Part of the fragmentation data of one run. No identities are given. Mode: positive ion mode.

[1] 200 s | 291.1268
peak_list = [
    (184.9665,28),
    (216.9771,100),
    (235.0182,72),
    (259.0282,38),
    (273.0453,30)
]

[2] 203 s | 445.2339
peak_list = [
    (291.2496,31),
    (301.2909,24),
    (303.1027,22),
    (308.9343,52),
    (325.1744,26),
    (333.1923,38),
    (339.3014,33),
    (346.3657,27),
    (362.0564,24),
    (384.7052,30),
    (385.3181,52),
    (387.2600,100),
    (409.2547,30),
    (413.4004,29),
    (426.3650,22),
    (427.2923,90),
    (428.2686,40),
    (436.7168,63)
]

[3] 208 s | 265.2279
peak_list = [
    (72.0969,33),
    (176.0863,56),
    (177.0912,23),
    (183.0795,9),
    (192.1204,100),
    (206.1129,6),
    (220.1485,38),
    (247.1537,7)
]

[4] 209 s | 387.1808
peak_list = [
    (105.0297,100),
    (118.9799,6),
    (126.9446,13),
    (263.0372,14),
    (265.0373,5),
    (280.9992,29),
    (329.1613,9),
    (369.1973,5)
]

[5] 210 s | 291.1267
peak_list = [
    (157.0239,10),
    (184.9690,11),
    (217.0086,49),
    (235.0236,4),
    (259.0607,100),
    (273.0945,12)
]

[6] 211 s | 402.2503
peak_list = [
    (206.0392,7),
    (233.1768,9),
    (234.0608,6),
    (235.2029,6),
    (261.2671,6),
    (296.2185,11),
    (300.2797,8),
    (304.2282,6),
    (321.1870,7),
    (342.2562,12),
    (344.1243,29),
    (357.2275,16),
    (366.2781,27),
    (367.3874,6),
    (370.1591,21),
    (383.4442,12),
    (384.2518,100),
    (385.1552,24)
]

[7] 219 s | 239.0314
peak_list = [
    (88.0136,100),
    (89.1101,8),
    (133.0420,18),
    (203.0747,10),
    (211.0426,14),
    (221.1752,22)
]

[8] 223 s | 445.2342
peak_list = [
    (281.2101,19),
    (295.0966,21),
    (310.1021,14),
    (315.1200,18),
    (333.1437,38),
    (339.1247,50),
    (343.2672,29),
    (351.1546,25),
    (360.1346,45),
    (382.3639,17),
    (385.4756,34),
    (387.2418,100),
    (399.3271,15),
    (411.7047,17),
    (424.2688,14),
    (427.0169,80),
    (428.1063,28),
    (436.8804,24)
]

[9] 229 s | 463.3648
peak_list = [
    (165.0030,7),
    (329.3301,6),
    (330.3073,4),
    (343.1823,6),
    (362.1652,4),
    (364.1003,5),
    (376.3493,100),
    (377.2762,5),
    (381.2645,4),
    (385.3903,4),
    (403.0443,17),
    (405.1711,8),
    (419.3279,5),
    (445.2426,25),
    (446.2672,11)
]

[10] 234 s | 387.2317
peak_list = [
    (105.1066,83),
    (109.0703,16),
    (193.0454,10),
    (237.2766,8),
    (260.1956,8),
    (263.0567,15),
    (275.0682,10),
    (281.2215,100),
    (305.1107,22),
    (325.2652,11),
    (326.2604,16),
    (327.2329,29),
    (329.1347,25),
    (331.2220,23),
    (345.1109,12),
    (351.3093,21),
    (369.1417,98),
    (370.3336,18)
]

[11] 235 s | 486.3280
peak_list = [
    (103.0714,13),
    (173.0665,17),
    (217.1265,14),
    (235.0973,23),
    (279.1104,7),
    (385.1989,39),
    (468.5335,10),
    (469.3181,100)
]

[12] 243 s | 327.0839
peak_list = [
    (116.0487,100),
    (159.0719,5),
    (185.1082,19),
    (194.0054,81),
    (250.9626,7),
    (267.0803,27),
    (308.7014,6),
    (309.3406,6)
]

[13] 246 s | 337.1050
peak_list = [
    (235.1814,9),
    (237.2416,5),
    (238.1804,6),
    (253.2546,7),
    (255.1371,13),
    (261.1728,5),
    (263.2827,6),
    (275.2454,10),
    (276.1884,18),
    (277.3336,20),
    (293.2688,8),
    (299.2556,14),
    (301.1253,14),
    (308.2225,8),
    (309.3314,8),
    (318.3346,22),
    (319.2827,100),
    (320.1453,14)
]

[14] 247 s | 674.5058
peak_list = [
    (100.8659,7),
    (111.0169,6),
    (115.0751,20),
    (117.0911,100),
    (167.7940,6),
    (175.1332,37),
    (181.0618,6),
    (191.0409,6),
    (233.1749,14),
    (250.0250,6),
    (272.7110,6),
    (279.0759,6),
    (281.9802,7),
    (295.7961,10),
    (358.9342,7),
    (387.8231,6),
    (429.9672,7),
    (593.5631,10)
]

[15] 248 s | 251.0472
peak_list = [
    (109.1124,7),
    (117.1210,7),
    (123.1324,12),
    (135.1299,9),
    (141.0741,13),
    (151.1723,6),
    (159.1832,10),
    (161.0760,8),
    (166.1601,7),
    (168.1225,6),
    (191.1075,12),
    (192.0419,6),
    (192.9393,18),
    (205.1160,19),
    (206.0501,6),
    (209.1206,6),
    (215.2355,34),
    (233.0953,100)
]

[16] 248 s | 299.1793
peak_list = [
    (98.0495,8),
    (159.1172,9),
    (195.0964,7),
    (199.0931,14),
    (216.9780,25),
    (236.9590,11),
    (239.0956,17),
    (240.2648,7),
    (243.2692,8),
    (253.1675,100),
    (255.1694,12),
    (263.1479,17),
    (267.2801,17),
    (271.2351,11),
    (272.1382,8),
    (280.1157,9),
    (281.1975,87),
    (282.1501,38)
]

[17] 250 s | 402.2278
peak_list = [
    (88.1051,38),
    (172.0273,6),
    (207.1353,9),
    (235.1905,7),
    (257.1979,7),
    (290.1986,6),
    (296.0197,9),
    (329.3009,13),
    (331.1952,6),
    (332.3336,10),
    (339.3334,6),
    (342.1470,6),
    (343.1066,7),
    (344.0929,56),
    (346.2209,9),
    (366.2568,20),
    (384.2008,100),
    (385.1781,73)
]

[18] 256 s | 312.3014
peak_list = [
    (108.0338,93),
    (158.9358,90),
    (195.0305,90),
    (248.1861,97),
    (298.9023,100)
]

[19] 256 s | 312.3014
peak_list = [
    (116.1542,10),
    (128.1458,6),
    (170.0847,5),
    (196.2106,5),
    (214.2097,8),
    (221.2785,7),
    (226.1905,14),
    (237.1609,8),
    (239.2913,8),
    (253.0302,5),
    (266.3066,28),
    (270.2817,12),
    (276.2422,15),
    (280.2671,30),
    (283.2143,9),
    (284.1271,6),
    (294.2751,100),
    (295.2249,77)
]

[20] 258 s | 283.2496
peak_list = [
    (116.1532,8),
    (117.1570,5),
    (127.1264,6),
    (211.8181,6),
    (221.2032,6),
    (224.2650,11),
    (238.2486,6),
    (239.1509,5),
    (249.3034,42),
    (252.2720,16),
    (266.2681,47),
    (267.2795,100)
]

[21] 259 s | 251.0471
peak_list = [
    (99.9554,6),
    (117.0604,14),
    (119.0616,11),
    (121.0856,10),
    (131.0655,10),
    (141.0931,5),
    (151.0935,10),
    (173.2247,6),
    (193.1359,22),
    (195.0969,8),
    (205.0579,14),
    (207.1809,12),
    (209.0578,9),
    (210.0626,8),
    (215.1814,38),
    (232.1389,7),
    (233.2237,100),
    (234.1628,10)
]

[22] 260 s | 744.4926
peak_list = [
    (177.0481,25),
    (221.1358,39),
    (273.2839,38),
    (309.0900,35),
    (361.4420,24),
    (432.2443,36),
    (459.2615,30),
    (476.2451,87),
    (520.3422,85),
    (547.3110,24),
    (564.3234,82),
    (608.2833,97),
    (652.3641,100),
    (653.4738,25),
    (691.8497,48),
    (696.3625,89),
    (723.3165,82),
    (727.2825,80)
]

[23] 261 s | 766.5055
peak_list = [
    (177.2009,26),
    (221.2812,25),
    (251.7148,19),
    (371.2646,18),
    (415.2372,36),
    (432.3745,62),
    (441.3372,20),
    (449.8834,19),
    (476.3668,47),
    (503.4523,32),
    (520.3953,100),
    (564.3563,39),
    (608.3942,58),
    (652.4930,56),
    (695.0588,18),
    (696.3655,43),
    (740.5605,48),
    (749.4059,72)
]

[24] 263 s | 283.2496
peak_list = [
    (241.1747,4),
    (247.1919,6),
    (248.2117,48),
    (265.2149,26),
    (266.2031,100)
]

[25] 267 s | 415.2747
peak_list = [
    (117.1142,100),
    (119.0444,17),
    (309.3341,9),
    (353.2807,6),
    (356.6693,24),
    (357.3177,47),
    (374.2073,7),
    (379.3065,9),
    (397.2796,14),
    (398.0689,14)
]

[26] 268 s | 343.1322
peak_list = [
    (131.9934,94),
    (159.1373,11),
    (174.0707,31),
    (176.0223,11),
    (193.9466,45),
    (240.1441,70),
    (243.0316,24),
    (249.2355,13),
    (255.2824,9),
    (277.2244,10),
    (283.1676,21),
    (285.0256,15),
    (297.2402,13),
    (298.0598,22),
    (301.1440,13),
    (307.2761,14),
    (325.2797,100),
    (326.1786,17)
]

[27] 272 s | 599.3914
peak_list = [
    (159.0187,5),
    (184.1561,66),
    (216.0551,64),
    (298.1438,100),
    (302.1355,28),
    (385.2164,37),
    (416.2763,7),
    (459.2801,8),
    (467.3083,33),
    (487.3905,5),
    (499.2945,79),
    (581.4539,4)
]

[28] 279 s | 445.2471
peak_list = [
    (215.1710,12),
    (260.1688,12),
    (333.0402,100),
    (339.2341,22),
    (343.0929,18),
    (346.0171,17),
    (350.8942,16),
    (383.2925,17),
    (385.1819,40),
    (386.3294,15),
    (387.2211,46),
    (389.2773,17),
    (404.2131,20),
    (409.2608,31),
    (413.3804,12),
    (426.4212,33),
    (427.2697,91),
    (428.2002,38)
]

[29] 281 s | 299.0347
peak_list = [
    (72.0665,8),
    (100.0688,100),
    (225.9222,19),
    (253.2154,10),
    (263.2684,5),
    (280.2336,8),
    (281.2109,18)
]

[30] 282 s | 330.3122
peak_list = [
    (145.1059,79),
    (175.0170,50),
    (186.0597,63),
    (188.8620,39),
    (202.2101,41),
    (227.1698,38),
    (227.9742,41),
    (272.2614,100),
    (276.7453,46)
]

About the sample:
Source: Homo sapiens
Instrument: LTQ Orbitrap Velos
Material: cells
Strain: HEK293T-ACE2
Treatment: SARS-CoV-2 infection (USA-WA1/2020)
Dataset: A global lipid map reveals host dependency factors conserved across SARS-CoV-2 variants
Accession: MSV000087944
